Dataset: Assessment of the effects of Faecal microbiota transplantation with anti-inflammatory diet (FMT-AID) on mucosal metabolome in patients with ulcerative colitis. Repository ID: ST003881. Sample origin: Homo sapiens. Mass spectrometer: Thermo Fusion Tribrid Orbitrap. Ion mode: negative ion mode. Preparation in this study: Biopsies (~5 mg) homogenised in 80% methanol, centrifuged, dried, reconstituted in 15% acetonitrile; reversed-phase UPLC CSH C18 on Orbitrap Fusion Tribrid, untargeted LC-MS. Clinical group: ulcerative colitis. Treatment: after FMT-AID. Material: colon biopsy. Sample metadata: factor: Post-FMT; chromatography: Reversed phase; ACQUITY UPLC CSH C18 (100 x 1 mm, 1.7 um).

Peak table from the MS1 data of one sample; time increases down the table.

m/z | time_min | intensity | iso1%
399.2614 | 8.05 | 1.0e4 | -
323.0886 | 8.08 | 1.3e5 | 15
675.3130 | 8.08 | 7.7e4 | 68
315.1814 | 8.08 | 2.6e4 | -
241.1447 | 8.08 | 1.7e4 | -
177.0556 | 8.08 | 1.4e4 | -
259.1189 | 8.08 | 1.3e4 | -
301.0466 | 8.08 | 1.2e4 | -
224.0024 | 8.08 | 1.2e4 | -
238.0359 | 8.08 | 1.1e4 | -
217.1082 | 8.11 | 1.1e5 | -
260.0566 | 8.11 | 1.0e5 | -
398.1035 | 8.11 | 6.6e4 | 31
468.2465 | 8.11 | 6.5e4 | -
509.2039 | 8.11 | 4.5e4 | -
385.1617 | 8.11 | 4.3e4 | -
356.2557 | 8.11 | 3.5e4 | -
392.1829 | 8.11 | 2.9e4 | -
275.1502 | 8.11 | 1.9e4 | -
413.2771 | 8.11 | 1.8e4 | -
237.0770 | 8.11 | 1.6e4 | -
345.0706 | 8.11 | 1.2e4 | -
166.9243 | 8.11 | 1.1e4 | -
197.0431 | 8.11 | 1.0e4 | -
360.1301 | 8.14 | 7.8e4 | 16
596.8157 | 8.14 | 5.2e4 | -
317.1144 | 8.14 | 4.7e4 | -
387.1662 | 8.14 | 3.7e4 | -
200.1292 | 8.14 | 2.3e4 | -
828.4002 | 8.14 | 1.7e4 | -
287.0312 | 8.14 | 1.3e4 | -
487.2411 | 8.17 | 5.8e4 | -
303.1387 | 8.17 | 5.8e4 | -
374.1757 | 8.17 | 4.1e4 | -
271.1553 | 8.17 | 3.6e4 | -
200.0928 | 8.17 | 2.9e4 | -
344.0523 | 8.17 | 2.6e4 | -
413.2408 | 8.17 | 2.2e4 | -
539.1819 | 8.17 | 1.2e4 | -
441.3085 | 8.17 | 1.2e4 | -
